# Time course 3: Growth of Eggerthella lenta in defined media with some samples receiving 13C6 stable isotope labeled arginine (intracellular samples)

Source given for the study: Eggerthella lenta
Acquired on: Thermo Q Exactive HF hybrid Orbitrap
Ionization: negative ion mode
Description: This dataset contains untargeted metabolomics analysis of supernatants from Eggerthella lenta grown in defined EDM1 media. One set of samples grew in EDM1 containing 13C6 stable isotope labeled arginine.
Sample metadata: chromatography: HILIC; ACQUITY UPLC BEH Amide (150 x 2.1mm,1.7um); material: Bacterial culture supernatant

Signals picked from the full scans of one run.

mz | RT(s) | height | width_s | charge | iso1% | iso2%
186.8977 | 124 | 4.4e4 | 52 | - | - | -
190.8587 | 124 | 3.2e4 | 46 | - | - | -
113.0074 | 124 | 3.0e4 | 9 | - | - | -
316.9094 | 124 | 2.3e4 | 31 | - | - | -
91.0070 | 124 | 2.3e4 | 18 | - | - | -
187.9072 | 124 | 1.8e4 | 27 | - | - | -
212.9994 | 124 | 1.6e4 | 45 | - | - | -
146.0248 | 124 | 1.5e4 | 13 | - | - | -
193.0355 | 124 | 1.4e4 | 8 | - | - | -
207.9236 | 124 | 1.9e4 | 5 | - | - | -
145.0314 | 124 | 1.7e4 | 7 | - | - | -
119.0350 | 125 | 1.1e5 | 7 | - | - | -
155.0118 | 125 | 1.0e5 | 6 | - | - | -
247.0632 | 125 | 6.4e4 | 4 | - | - | -
71.0139 | 125 | 5.1e4 | 6 | - | - | -
157.0087 | 125 | 3.6e4 | 6 | - | - | -
245.8950 | 126 | 1.4e5 | 18 | - | - | -
168.8871 | 126 | 1.4e5 | 53 | - | - | -
212.8849 | 126 | 9.8e4 | 52 | - | - | -
217.9519 | 126 | 3.1e4 | 5 | - | - | -
292.8965 | 126 | 2.8e4 | 50 | - | - | -
147.0271 | 126 | 2.7e4 | 5 | - | - | -
102.9335 | 126 | 1.7e4 | 7 | - | - | -
190.9183 | 126 | 1.5e4 | 14 | - | - | -
195.9060 | 127 | 5.7e4 | 28 | - | - | -
247.8926 | 127 | 1.8e4 | 12 | - | - | -
201.9577 | 127 | 1.7e4 | 5 | - | - | -
136.8946 | 127 | 1.6e4 | 18 | - | - | -
61.9975 | 127 | 4.5e4 | 3 | - | - | -
61.9797 | 127 | 4.3e4 | 11 | - | - | -
185.0280 | 127 | 1.5e4 | 7 | - | - | -
187.9099 | 127 | 1.4e4 | 3 | - | - | -
190.9785 | 128 | 2.3e4 | 4 | - | - | -
190.8822 | 128 | 2.2e4 | 13 | - | - | -
231.9988 | 128 | 1.9e4 | 3 | - | - | -
333.8387 | 128 | 1.7e4 | 18 | - | - | -
146.9414 | 129 | 1.9e4 | 9 | - | - | -
153.0193 | 129 | 1.6e4 | 7 | - | - | -
112.0404 | 131 | 2.5e4 | 7 | - | - | -
239.8519 | 132 | 1.4e4 | 12 | - | - | -
147.0299 | 133 | 6.1e4 | 5 | - | - | -
171.0122 | 133 | 5.9e4 | 9 | - | - | -
222.0595 | 133 | 3.8e4 | 12 | - | - | -
139.0513 | 133 | 2.3e4 | 6 | - | - | -
146.9065 | 133 | 1.9e4 | 24 | - | - | -
187.8122 | 133 | 1.7e4 | 8 | - | - | -
172.0075 | 133 | 1.6e4 | 7 | - | - | -
102.9334 | 133 | 1.5e4 | 6 | - | - | -
128.0176 | 133 | 1.8e4 | 6 | - | - | -
171.9469 | 133 | 1.6e4 | 7 | - | - | -
158.0459 | 135 | 2.3e4 | 7 | - | - | -
275.9063 | 135 | 2.0e4 | 43 | - | - | -
187.8155 | 135 | 1.8e4 | 30 | - | - | -
376.8127 | 135 | 1.4e4 | 10 | - | - | -
343.0219 | 135 | 4.9e4 | 6 | - | - | -
146.9704 | 135 | 1.8e4 | 2 | - | - | -
246.8644 | 135 | 1.6e4 | 10 | - | - | -
165.8947 | 138 | 1.7e4 | 12 | - | - | -
176.0388 | 138 | 1.5e4 | 3 | - | - | -
96.9602 | 139 | 9.0e4 | 182 | - | - | -
164.8361 | 140 | 1.4e5 | 42 | - | - | -
98.9393 | 140 | 2.4e4 | 18 | - | - | -
327.8595 | 140 | 1.9e4 | 21 | - | - | -
146.9714 | 140 | 1.9e4 | 21 | - | - | -
277.8768 | 140 | 1.7e4 | 14 | - | - | -
149.0245 | 140 | 1.7e4 | 5 | - | - | -
208.9184 | 140 | 8.2e4 | 5 | - | - | -
258.9160 | 140 | 7.5e4 | 10 | - | - | -
210.9162 | 140 | 6.1e4 | 5 | - | - | -
172.8679 | 140 | 6.0e4 | 10 | - | - | -
84.0092 | 140 | 5.3e4 | 9 | - | - | -
227.8945 | 140 | 4.9e4 | 6 | - | - | -
128.8781 | 140 | 4.9e4 | 5 | - | - | -
124.9550 | 140 | 4.6e4 | 20 | - | - | -
265.1482 | 140 | 4.5e4 | 5 | - | - | -
212.0797 | 140 | 4.2e4 | 5 | - | - | -
325.1845 | 140 | 3.7e4 | 8 | - | - | -
138.9068 | 140 | 3.4e4 | 5 | - | - | -
194.9814 | 140 | 3.3e4 | 5 | - | - | -
147.9269 | 140 | 2.4e4 | 7 | - | - | -
190.9769 | 140 | 2.4e4 | 22 | - | - | -
146.9414 | 140 | 2.3e4 | 5 | - | - | -
271.9214 | 140 | 2.3e4 | 9 | - | - | -
262.0019 | 140 | 2.2e4 | 6 | - | - | -
213.8794 | 140 | 2.2e4 | 20 | - | - | -
248.8872 | 140 | 2.0e4 | 9 | - | - | -
118.9269 | 140 | 1.9e4 | 13 | - | - | -
163.8397 | 140 | 1.7e4 | 7 | - | - | -
129.0828 | 140 | 1.6e4 | 9 | - | - | -
212.9794 | 140 | 1.5e4 | 8 | - | - | -
229.9731 | 140 | 1.5e4 | 7 | - | - | -
297.9536 | 141 | 2.2e5 | 5 | 1 | 16 | -
258.9507 | 141 | 2.0e5 | 5 | 1 | 9 | 43
180.8997 | 141 | 1.8e5 | 8 | - | - | -
116.0717 | 141 | 1.5e5 | 30 | - | - | -
84.9513 | 141 | 1.2e5 | 7 | - | - | -
170.8709 | 141 | 1.1e5 | 7 | - | - | -
129.9364 | 141 | 1.1e5 | 5 | - | - | -
146.9967 | 141 | 8.3e4 | 5 | - | - | -
212.9451 | 141 | 8.2e4 | 4 | - | - | -
182.8967 | 141 | 5.8e4 | 7 | - | - | -
293.1760 | 141 | 5.6e4 | 53 | - | - | -
251.9481 | 141 | 5.3e4 | 5 | - | - | -
126.8810 | 141 | 5.2e4 | 7 | - | - | -
110.6911 | 141 | 5.1e4 | 5 | - | - | -
174.9263 | 141 | 4.8e4 | 5 | - | - | -
246.9215 | 141 | 3.4e4 | 5 | - | - | -
231.8705 | 141 | 2.9e4 | 16 | - | - | -
311.1690 | 141 | 2.8e4 | 7 | - | - | -
196.0616 | 141 | 2.8e4 | 5 | - | - | -
231.9962 | 141 | 2.5e4 | 16 | - | - | -
192.9330 | 141 | 2.4e4 | 8 | - | - | -
102.9568 | 141 | 2.3e4 | 10 | - | - | -
334.8641 | 141 | 2.2e4 | 4 | - | - | -
187.9360 | 141 | 2.1e4 | 5 | - | - | -
277.1844 | 141 | 2.0e4 | 5 | - | - | -
326.8301 | 141 | 1.9e4 | 11 | - | - | -
102.9332 | 141 | 1.9e4 | 7 | - | - | -
275.9410 | 141 | 1.9e4 | 6 | - | - | -
187.8887 | 141 | 1.8e4 | 15 | - | - | -
94.9807 | 141 | 1.8e4 | 5 | - | - | -
225.8975 | 142 | 9.5e4 | 15 | - | - | -
285.9087 | 142 | 8.7e4 | 10 | - | - | -
179.0075 | 142 | 6.4e4 | 6 | - | - | -
275.8799 | 142 | 6.4e4 | 8 | - | - | -
229.8743 | 142 | 4.4e4 | 7 | - | - | -
452.8635 | 142 | 4.4e4 | 4 | - | - | -
284.9692 | 142 | 4.3e4 | 4 | - | - | -
148.9937 | 142 | 4.1e4 | 4 | - | - | -
190.8885 | 142 | 3.3e4 | 19 | - | - | -
145.9308 | 142 | 3.2e4 | 6 | - | - | -
63.9926 | 142 | 3.1e4 | 7 | - | - | -
214.9407 | 142 | 2.9e4 | 8 | - | - | -
184.8897 | 142 | 2.9e4 | 5 | - | - | -
197.0432 | 142 | 2.7e4 | 9 | - | - | -
324.9380 | 142 | 2.6e4 | 6 | - | - | -
225.0129 | 142 | 2.6e4 | 5 | - | - | -
341.8361 | 142 | 2.6e4 | 9 | - | - | -
165.0192 | 142 | 2.5e4 | 6 | - | - | -
231.8658 | 142 | 2.5e4 | 19 | - | - | -
157.9312 | 142 | 2.4e4 | 9 | - | - | -
236.8927 | 142 | 2.4e4 | 3 | - | - | -
171.9318 | 142 | 2.4e4 | 7 | - | - | -
146.9063 | 142 | 2.2e4 | 14 | - | - | -
321.9036 | 142 | 2.1e4 | 5 | - | - | -
62.9853 | 142 | 2.0e4 | 7 | - | - | -
340.8369 | 142 | 1.9e4 | 14 | - | - | -
118.9243 | 142 | 1.9e4 | 11 | - | - | -
339.2002 | 142 | 1.9e4 | 9 | - | - | -
166.8332 | 142 | 1.8e4 | 15 | - | - | -
408.8235 | 142 | 1.7e4 | 10 | - | - | -
320.0191 | 142 | 1.4e4 | 6 | - | - | -
335.8913 | 142 | 4.3e4 | 10 | - | - | -
231.9498 | 142 | 3.1e4 | 19 | - | - | -
402.8806 | 142 | 2.7e4 | 5 | - | - | -
404.8815 | 142 | 2.3e4 | 4 | - | - | -
281.9491 | 143 | 2.8e4 | 9 | - | - | -
150.0311 | 144 | 4.0e4 | 20 | - | - | -
248.9528 | 144 | 2.9e4 | 17 | - | - | -
112.9645 | 144 | 3.3e4 | 5 | - | - | -
158.8468 | 144 | 3.1e4 | 38 | - | - | -
231.9987 | 144 | 2.1e4 | 8 | - | - | -
119.9075 | 144 | 1.8e4 | 15 | - | - | -
148.9426 | 144 | 1.5e4 | 7 | - | - | -
274.9863 | 146 | 5.1e4 | 9 | - | - | -
258.8191 | 146 | 3.3e4 | 10 | - | - | -
273.8927 | 146 | 2.6e4 | 17 | - | - | -
112.9908 | 146 | 2.1e4 | 8 | - | - | -
112.9812 | 146 | 2.1e4 | 8 | - | - | -
127.8703 | 146 | 1.9e4 | 26 | - | - | -
155.8742 | 146 | 1.7e4 | 25 | - | - | -
275.8894 | 146 | 1.5e4 | 16 | - | - | -
103.0401 | 147 | 1.3e5 | 4 | - | - | -
99.0088 | 147 | 5.9e4 | 10 | - | - | -
128.0176 | 147 | 4.5e4 | 10 | - | - | -
297.8694 | 147 | 4.0e4 | 14 | - | - | -
261.8134 | 147 | 2.1e4 | 18 | - | - | -
182.9887 | 147 | 1.7e4 | 10 | - | - | -
128.0717 | 147 | 1.6e4 | 32 | - | - | -
299.8663 | 147 | 3.6e4 | 16 | - | - | -
212.0634 | 147 | 1.6e4 | 6 | - | - | -
321.9039 | 147 | 1.4e4 | 8 | - | - | -
231.9949 | 149 | 2.0e4 | 9 | - | - | -
261.8926 | 150 | 5.8e4 | 16 | - | - | -
145.0700 | 150 | 1.5e4 | 46 | - | - | -
277.8771 | 150 | 1.5e4 | 21 | - | - | -
150.9163 | 150 | 1.4e4 | 40 | - | - | -
61.9798 | 151 | 3.1e4 | 5 | - | - | -
185.9626 | 151 | 1.5e4 | 23 | - | - | -
129.0387 | 153 | 3.2e4 | 6 | - | - | -
209.9190 | 153 | 2.9e4 | 83 | - | - | -
253.0931 | 153 | 2.2e4 | 7 | - | - | -
220.8731 | 153 | 1.6e4 | 7 | - | - | -
74.0248 | 153 | 1.5e4 | 13 | - | - | -
365.9481 | 153 | 1.5e4 | 7 | - | - | -
326.0998 | 154 | 3.0e4 | 6 | - | - | -
159.8869 | 154 | 2.3e4 | 103 | - | - | -
212.1304 | 154 | 2.3e4 | 10 | - | - | -
190.9755 | 154 | 2.3e4 | 10 | - | - | -
237.9305 | 154 | 1.9e4 | 85 | - | - | -
